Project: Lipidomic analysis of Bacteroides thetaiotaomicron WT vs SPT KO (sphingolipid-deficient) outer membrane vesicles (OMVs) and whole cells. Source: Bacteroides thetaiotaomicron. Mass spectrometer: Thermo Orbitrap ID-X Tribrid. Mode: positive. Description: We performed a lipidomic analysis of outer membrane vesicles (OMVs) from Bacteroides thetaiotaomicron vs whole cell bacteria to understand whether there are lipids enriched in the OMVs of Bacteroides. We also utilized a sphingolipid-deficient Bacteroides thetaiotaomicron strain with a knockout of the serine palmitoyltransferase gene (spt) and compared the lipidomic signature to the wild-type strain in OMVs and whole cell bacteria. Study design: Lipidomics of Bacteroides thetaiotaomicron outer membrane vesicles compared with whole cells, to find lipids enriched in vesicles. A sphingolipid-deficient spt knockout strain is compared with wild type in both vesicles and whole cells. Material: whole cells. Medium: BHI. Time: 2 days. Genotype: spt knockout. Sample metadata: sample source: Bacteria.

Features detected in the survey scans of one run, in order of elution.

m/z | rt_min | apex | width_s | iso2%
334.272 | 5.11 | 6.5e4 | 3 | -
427.303 | 5.11 | 6.1e4 | 3 | -
463.131 | 5.11 | 5.0e4 | 2 | -
730.532 | 5.11 | 2.6e5 | 3 | 11
253.128 | 5.11 | 1.9e5 | 3 | -
449.348 | 5.11 | 1.8e5 | 2 | -
380.277 | 5.11 | 1.7e5 | 3 | -
549.416 | 5.11 | 1.4e5 | 6 | -
471.329 | 5.11 | 1.0e5 | 2 | -
774.558 | 5.11 | 1.0e5 | 3 | -
490.290 | 5.11 | 5.4e4 | 4 | -
585.427 | 5.13 | 5.7e4 | 6 | -
333.279 | 5.13 | 5.6e4 | 2 | -
385.379 | 5.13 | 2.7e5 | 3 | -
270.279 | 5.14 | 8.2e4 | 3 | -
450.873 | 5.15 | 1.0e5 | 72 | -
444.405 | 5.15 | 8.5e4 | 2 | -
328.285 | 5.15 | 3.5e5 | 3 | -
350.267 | 5.15 | 8.7e4 | 2 | -
616.290 | 5.15 | 6.3e4 | 2 | -
600.325 | 5.16 | 1.6e5 | 2 | -
594.308 | 5.16 | 1.3e5 | 3 | -
508.385 | 5.19 | 1.3e5 | 2 | -
493.140 | 5.23 | 7.1e4 | 4 | -
431.169 | 5.23 | 5.4e4 | 3 | -
349.166 | 5.23 | 8.6e4 | 4 | -
344.316 | 5.23 | 7.3e4 | 3 | -
425.153 | 5.23 | 5.3e4 | 3 | -
313.205 | 5.23 | 4.8e4 | 3 | -
761.582 | 5.24 | 5.8e4 | 2 | -
479.124 | 5.24 | 5.4e4 | 3 | -
675.261 | 5.25 | 2.6e5 | 3 | -
417.154 | 5.25 | 6.6e4 | 3 | -
281.179 | 5.25 | 5.9e4 | 3 | -
363.182 | 5.25 | 5.8e4 | 4 | -
354.337 | 5.25 | 1.8e5 | 3 | -
989.565 | 5.25 | 1.3e5 | 2 | -
672.526 | 5.26 | 2.8e5 | 3 | 10
313.274 | 5.26 | 1.7e5 | 3 | -
336.326 | 5.26 | 1.3e5 | 3 | -
331.284 | 5.26 | 8.5e4 | 3 | -
309.276 | 5.27 | 9.9e4 | 4 | -
417.336 | 5.27 | 8.5e4 | 4 | -
848.631 | 5.28 | 6.7e4 | 3 | -
804.605 | 5.29 | 8.8e4 | 3 | -
265.253 | 5.29 | 8.1e4 | 3 | -
239.149 | 5.29 | 7.6e4 | 3 | -
284.295 | 5.29 | 5.2e4 | 3 | -
435.368 | 5.30 | 1.5e5 | 3 | -
760.579 | 5.30 | 1.3e5 | 3 | 14
338.342 | 5.30 | 7.3e4 | 3 | -
378.334 | 5.30 | 6.7e4 | 3 | 15
716.552 | 5.31 | 1.9e5 | 6 | 13
281.179 | 5.31 | 5.2e4 | 3 | -
330.197 | 5.31 | 5.1e4 | 12 | -
493.140 | 5.31 | 5.0e4 | 2 | -
578.437 | 5.32 | 1.8e5 | 6 | -
456.864 | 5.33 | 7.1e4 | 73 | -
614.448 | 5.33 | 5.0e4 | 7 | -
369.298 | 5.35 | 4.9e4 | 2 | -
347.316 | 5.36 | 5.8e4 | 3 | -
353.303 | 5.38 | 2.6e5 | 3 | -
309.276 | 5.38 | 2.1e5 | 3 | -
340.394 | 5.40 | 1.0e5 | 2 | -
496.898 | 5.40 | 5.5e4 | 52 | -
427.390 | 5.40 | 5.4e4 | 3 | -
432.368 | 5.43 | 1.2e5 | 3 | -
381.261 | 5.43 | 9.9e4 | 4 | -
385.235 | 5.44 | 1.9e5 | 4 | -
363.253 | 5.44 | 8.5e4 | 5 | -
488.899 | 5.48 | 7.5e4 | 68 | -
313.250 | 5.49 | 4.9e4 | 2 | -
419.208 | 5.50 | 7.7e4 | 12 | -
643.469 | 5.50 | 5.2e4 | 8 | -
607.458 | 5.51 | 1.9e5 | 7 | -
367.282 | 5.51 | 1.9e5 | 3 | -
518.854 | 5.53 | 5.1e4 | 24 | -
226.180 | 5.55 | 2.4e5 | 3 | -
221.175 | 5.55 | 1.3e5 | 3 | -
244.191 | 5.55 | 1.2e5 | 3 | -
334.308 | 5.55 | 1.1e5 | 3 | -
222.183 | 5.55 | 8.5e4 | 3 | -
229.180 | 5.55 | 6.7e4 | 3 | -
417.369 | 5.55 | 5.7e4 | 3 | -
445.375 | 5.55 | 4.8e4 | 2 | -
368.316 | 5.56 | 7.6e4 | 3 | -
249.170 | 5.56 | 5.1e4 | 3 | -
256.227 | 5.57 | 6.7e4 | 3 | -
249.185 | 5.58 | 5.1e4 | 3 | -
730.568 | 5.62 | 6.9e4 | 3 | -
686.541 | 5.63 | 8.0e4 | 3 | -
363.182 | 5.64 | 2.5e5 | 3 | -
295.194 | 5.64 | 2.5e5 | 3 | -
507.155 | 5.64 | 1.7e5 | 3 | -
377.198 | 5.64 | 1.5e5 | 3 | -
431.169 | 5.64 | 1.5e5 | 3 | -
327.221 | 5.64 | 1.3e5 | 3 | -
445.185 | 5.64 | 1.3e5 | 3 | -
439.168 | 5.64 | 1.2e5 | 3 | -
355.216 | 5.64 | 1.1e5 | 2 | -
